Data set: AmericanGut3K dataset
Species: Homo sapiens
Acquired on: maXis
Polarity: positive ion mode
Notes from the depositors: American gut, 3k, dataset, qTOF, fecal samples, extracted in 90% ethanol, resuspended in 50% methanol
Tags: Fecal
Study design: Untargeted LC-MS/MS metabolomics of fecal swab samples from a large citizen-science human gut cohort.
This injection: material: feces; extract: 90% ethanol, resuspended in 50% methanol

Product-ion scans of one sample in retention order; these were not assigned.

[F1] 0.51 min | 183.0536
83.0638 5
103.0398 7
119.0722 17
120.0276 4
120.9605 4
123.0459 4
126.0325 9
126.0570 3
138.0966 4
140.0424 10
141.9591 9
142.9600 5
147.0639 4
148.0426 3
150.0505 3
152.0168 3
155.0562 9
159.9687 5
164.0758 4
165.0734 13
181.0501 3
183.0515 100

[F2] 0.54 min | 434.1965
105.0365 83
136.0669 68
137.0480 71
140.0722 71
153.0217 68
156.1225 83
163.1076 95
183.1474 73
196.1055 78
197.0655 78
204.0162 83
221.0377 80
253.9541 71
273.1470 80
320.9967 71
323.1518 88
392.1825 100
398.2683 78
417.1706 88
431.1473 78
432.1272 85
432.1835 73

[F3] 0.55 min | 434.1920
102.0352 8
110.0967 7
118.0323 7
137.1287 6
147.1118 6
152.0366 6
161.0550 6
169.1045 8
170.9958 7
182.0229 6
189.0595 7
227.0205 7
234.0595 6
236.0446 6
252.9820 7
258.0397 6
259.0517 7
264.0670 6
269.1140 6
304.1261 10
392.1782 14
434.1917 100

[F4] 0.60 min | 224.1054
91.0574 7
105.0449 6
108.0468 6
112.0513 18
120.0870 9
124.0434 7
130.0674 7
136.0446 6
137.0680 8
142.8787 7
145.0825 8
152.0521 7
153.0400 7
155.9810 6
161.1056 7
163.0345 10
164.0871 8
178.0894 11
200.1264 12
206.0928 100
207.1085 14
222.1474 8

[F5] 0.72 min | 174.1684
86.0958 100
87.0391 12
87.0993 14
88.0181 12
88.0729 7
99.9770 6
100.0761 15
115.0563 6
150.0182 16
153.0377 11
155.0366 8
156.1366 62
157.1413 8
172.0373 8
174.1694 57

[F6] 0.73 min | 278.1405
144.0824 7
145.0707 7
146.0426 6
146.0599 6
149.0694 8
158.0532 9
161.0986 10
173.1052 10
174.0899 6
196.1331 7
204.0830 7
214.0733 7
214.1434 7
232.0855 31
232.1456 7
233.0893 7
233.1456 9
242.1342 14
260.1282 11
260.1507 23
262.0787 8
278.1397 100

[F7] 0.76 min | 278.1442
102.0514 59
136.9310 44
142.1236 42
147.0972 42
159.0778 48
161.0610 42
163.0694 42
185.0706 58
200.9621 44
201.0930 47
202.0434 45
202.0705 42
204.0959 100
219.0518 48
232.0681 64
232.0956 48
233.0844 45
242.1277 53
260.0927 53
260.1225 63
260.1560 58
262.1012 42

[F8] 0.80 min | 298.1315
104.0720 10
120.0853 11
130.0678 16
131.0597 26
133.0897 12
144.0800 11
150.0548 11
167.1233 10
181.0197 13
182.0507 11
184.9078 11
188.0559 11
204.1015 15
234.1122 11
254.1514 12
257.2562 12
262.1057 53
276.0719 12
280.1176 100
281.1200 28
283.0757 13
296.1508 11

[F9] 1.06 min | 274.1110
115.0561 10
123.0401 8
153.0718 8
154.0564 8
167.0697 7
169.9902 10
174.0404 5
185.0227 14
198.0194 11
201.1365 8
208.8860 7
212.0543 11
213.0380 7
218.1114 9
221.0302 6
231.0976 7
239.0891 12
254.9572 12
259.0497 11
272.1017 6
272.1516 9
274.1078 100

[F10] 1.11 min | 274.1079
97.0994 5
122.0631 7
128.1069 4
136.9356 7
143.0660 5
154.9768 6
167.0753 5
172.0478 5
177.0115 4
188.0688 6
198.0572 7
200.0729 7
203.0222 7
216.0674 5
216.0903 7
221.0310 5
229.0181 4
256.0959 13
258.0732 7
259.0877 17
260.0937 11
274.1089 100

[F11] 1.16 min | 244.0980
98.0984 10
114.9230 8
119.9500 10
122.0620 11
123.0453 6
135.0688 12
156.9977 9
178.1177 9
198.1589 10
209.0638 9
225.0766 6
226.1305 8
244.0985 100

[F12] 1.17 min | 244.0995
83.0790 8
86.0993 6
109.0499 10
115.0583 5
117.0719 9
124.9908 9
127.0735 9
131.0078 11
172.9751 9
176.9613 10
198.0568 10
198.0955 5
219.9830 8
221.9602 11
226.1708 6
227.1534 7
228.1283 6
244.0968 100

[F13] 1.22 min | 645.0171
127.0377 73
227.9554 53
236.9140 76
293.1799 60
300.0604 60
301.0561 51
317.0696 76
344.0646 47
371.0385 44
396.1849 73
417.4432 91
458.9551 53
472.9369 38
474.1736 42
481.8644 44
483.1459 64
484.1111 76
489.1223 62
517.1155 51
526.9454 42
617.0609 38
645.0233 100

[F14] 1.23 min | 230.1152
93.0676 6
110.0722 7
117.0608 6
125.0401 5
131.0827 7
137.0628 9
137.0991 5
153.0514 4
159.9768 7
164.0375 8
178.1130 7
182.0547 8
185.1039 4
190.9827 4
199.8172 6
200.0698 5
200.9180 7
201.0730 8
207.0544 5
215.0609 9
215.0930 30
230.1189 100

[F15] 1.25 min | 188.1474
86.0976 47
123.0078 7
128.1053 29
141.9544 8
145.1340 100
159.9663 9
163.9415 5
181.9521 14
183.0199 8

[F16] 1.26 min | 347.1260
97.0467 10
109.0533 12
111.0421 9
146.0670 11
158.0838 11
167.0820 100
187.0758 11
199.1036 9
213.1251 11
234.0654 12
247.1404 8
258.1234 13
259.1128 11
266.1177 9
286.1194 11
295.6855 16
305.0428 9
305.2110 9
326.9720 11
339.1724 11
345.1921 13
347.1253 33

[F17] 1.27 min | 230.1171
80.0468 5
86.0978 21
87.1013 9
151.0375 4
159.0202 6
169.9689 5
170.9135 5
183.0675 5
183.0822 6
187.1430 5
190.0062 7
198.0880 8
212.1077 4
213.9221 4
214.0793 5
215.0954 17
216.0614 5
230.1160 100

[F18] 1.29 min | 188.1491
83.0501 11
86.0974 28
87.1018 7
97.0690 7
97.9924 5
117.9301 4
125.9684 8
128.1081 31
131.0852 5
139.0773 6
145.1321 100
145.1822 5
145.9474 7
146.9026 7
174.0535 6
188.1498 4

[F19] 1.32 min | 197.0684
112.0883 5
118.0854 8
140.0427 10
140.9530 8
150.0871 8
152.0409 6
152.0730 8
158.0565 11
169.8026 11
195.1216 11
197.0655 100

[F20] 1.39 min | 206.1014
102.0574 3
118.0677 10
131.0770 6
134.0681 5
142.0652 9
143.0713 6
144.0802 10
146.0595 35
160.0951 3
163.1141 3
170.0640 8
188.0698 100
189.0771 21
190.0761 5

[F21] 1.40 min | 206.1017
115.0518 9
118.0662 14
132.0835 12
143.0718 5
144.0762 6
145.0760 3
146.0613 19
147.0659 4
155.9795 3
159.0903 11
170.0609 5
179.0638 4
188.0216 4
188.0699 100
189.0725 12

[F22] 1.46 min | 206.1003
118.0670 5
132.0807 6
143.0774 4
144.0822 7
145.0834 6
146.0606 44
147.0670 3
159.0890 6
170.0588 5
188.0216 4
188.0704 100
189.0728 7

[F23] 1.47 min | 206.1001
118.0645 8
132.0780 5
143.0736 5
144.0802 10
146.0601 33
159.0902 9
188.0710 100
189.0738 10

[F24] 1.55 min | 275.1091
97.8940 9
129.1018 7
132.1052 10
154.0898 7
160.1258 8
190.0920 8
231.0858 9
232.1657 5
234.9497 7
253.0755 15
275.1098 100

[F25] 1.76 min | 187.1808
85.0646 3
86.0955 10
103.1255 4
114.0927 3
129.9539 4
135.9488 4
136.9545 7
140.1160 3
141.0922 3
145.9327 4
147.1104 3
159.0100 4
165.9839 3
170.1533 10
187.1829 100

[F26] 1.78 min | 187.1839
85.0660 11
86.0984 25
103.1221 6
128.9512 4
130.0885 4
132.0762 5
152.0020 6
163.0004 8
163.1164 5
165.9579 4
170.1577 9
187.1815 100

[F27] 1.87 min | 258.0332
87.0496 7
89.0581 28
90.0634 6
98.0609 8
100.1132 6
133.0878 34
143.0682 7
154.0844 9
155.9766 7
159.1083 6
177.1130 13
178.1134 15
198.9355 8
222.1419 8
229.1479 6
231.2525 6
239.1511 58
240.0799 8
240.1529 100
241.0610 9
241.1550 8
246.9417 10

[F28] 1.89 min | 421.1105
131.0115 8
154.0304 8
155.0706 7
214.1155 11
221.0725 7
224.0877 14
225.0751 9
230.0701 10
239.0494 9
260.0936 8
281.8264 8
291.0756 11
323.0862 8
325.0756 9
332.1603 9
336.1254 9
358.1495 9
359.1612 8
369.0601 14
378.1897 8
419.2071 17
421.1127 100

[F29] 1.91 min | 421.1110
136.0758 7
149.0237 7
157.1024 9
167.0276 7
181.0954 18
194.0468 9
205.1121 8
213.0879 10
221.0786 7
239.0931 7
259.1120 11
267.1460 7
277.1406 10
279.2718 13
298.8595 12
331.1167 9
362.8949 8
370.0081 9
377.1367 9
399.0987 10
403.1777 8
421.1134 100

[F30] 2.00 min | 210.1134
101.0606 9
102.9691 3
103.0758 4
118.0482 3
129.0684 5
133.0841 9
137.0989 4
147.0963 6
149.0972 4
153.0609 5
158.9283 5
163.1196 3
174.0461 4
175.9875 4
195.1286 4
210.1146 100
